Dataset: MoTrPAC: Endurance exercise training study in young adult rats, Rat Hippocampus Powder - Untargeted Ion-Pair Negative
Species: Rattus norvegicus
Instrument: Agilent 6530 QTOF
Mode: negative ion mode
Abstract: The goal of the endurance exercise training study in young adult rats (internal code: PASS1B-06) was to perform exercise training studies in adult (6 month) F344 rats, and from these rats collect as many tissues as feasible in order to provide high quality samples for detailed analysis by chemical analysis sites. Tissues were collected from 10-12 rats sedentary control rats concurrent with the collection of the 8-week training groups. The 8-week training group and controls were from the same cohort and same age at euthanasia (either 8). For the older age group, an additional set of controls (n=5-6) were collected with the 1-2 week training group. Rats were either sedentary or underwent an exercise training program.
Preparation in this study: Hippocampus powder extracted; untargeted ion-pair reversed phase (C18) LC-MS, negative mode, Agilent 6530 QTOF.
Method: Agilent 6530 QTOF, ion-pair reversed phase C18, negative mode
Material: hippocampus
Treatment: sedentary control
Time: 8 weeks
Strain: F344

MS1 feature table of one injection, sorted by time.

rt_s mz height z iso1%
329 135.030 2.5e3 - -
331 449.974 2.5e3 - -
331 210.044 1.6e3 - -
332 465.066 3.2e3 - -
332 595.935 2.6e3 - -
332 569.065 2.5e3 - -
332 695.965 1.2e3 - -
333 447.961 2.7e3 - -
333 417.948 2.5e3 - -
333 469.037 1.8e3 - -
333 369.007 1.1e3 - -
333 536.138 1.0e3 - -
334 499.966 1.8e3 - -
334 696.972 1.5e3 1 40
334 597.948 1.4e3 - -
335 189.004 2.7e3 - -
335 628.885 2.3e3 1 24
335 449.071 2.3e3 - -
335 447.016 1.2e3 - -
335 471.051 9.7e2 - -
336 89.025 1.6e3 - -
336 444.091 1.4e3 - -
337 596.943 2.9e3 - -
337 422.927 1.9e3 - -
337 828.913 1.3e3 - -
337 826.898 1.2e3 - -
337 794.955 1.1e3 - -
338 630.900 1.7e3 1 38
338 399.939 1.6e3 - -
338 373.039 1.4e3 - -
338 808.942 1.0e3 - -
339 59.015 1.6e3 - -
339 117.020 1.1e3 - -
339 365.037 1.1e3 - -
339 145.014 1.1e3 - -
340 723.976 2.1e3 - -
340 401.953 1.9e3 - -
340 111.009 1.5e3 - -
340 830.922 9.9e2 - -
341 129.020 3.8e3 - -
341 115.004 2.4e3 - -
341 99.009 1.9e3 - -
341 722.965 1.1e3 - -
342 142.999 3.2e3 - -
342 895.978 1.5e3 1 55
342 351.056 1.3e3 - -
342 1109.307 1.3e3 1 78
342 815.041 1.2e3 - -
343 738.202 3.0e3 - -
343 647.137 1.7e3 - -
343 496.026 1.4e3 - -
343 737.956 1.0e3 - -
344 112.989 2.8e3 - -
344 645.121 1.9e3 1 43
344 471.106 1.6e3 - -
344 525.042 1.2e3 - -
345 494.022 2.6e3 - -
345 721.964 1.5e3 - -
345 462.032 1.3e3 - -
345 538.019 1.3e3 - -
346 516.008 2.2e3 - -
346 690.024 1.7e3 - -
349 925.273 1.0e3 - -
350 367.052 1.7e3 - -
350 385.062 1.2e3 - -
351 1023.978 3.5e3 - -
352 87.009 3.7e3 - -
352 522.108 2.5e3 - -
352 59.015 2.0e3 - -
352 484.132 1.5e3 - -
353 102.976 3.9e3 - -
353 671.123 2.6e3 - -
353 535.027 2.2e3 - -
353 808.372 1.9e3 - -
353 1135.334 1.7e3 1 69
353 738.163 1.6e3 - -
353 310.203 1.5e3 - -
353 506.116 1.4e3 - -
353 965.999 1.3e3 - -
354 429.058 3.1e3 - -
354 1040.039 2.6e3 1 26
355 624.013 2.6e3 1 64
355 401.057 2.2e3 - -
355 526.035 1.8e3 - -
355 484.093 1.6e3 - -
355 57.036 1.5e3 - -
355 564.777 1.3e3 - -
355 1130.039 1.1e3 - -
356 298.025 4.2e3 - -
356 504.052 4.0e3 - -
356 820.966 3.2e3 1 27
356 444.819 2.9e3 - -
356 602.031 2.0e3 - -
356 1017.971 1.9e3 1 22
357 541.789 4.0e3 - -
357 684.831 3.1e3 - -
357 443.813 3.0e3 - -
357 414.860 2.7e3 - -
357 512.837 2.4e3 - -
357 888.630 2.4e3 - -
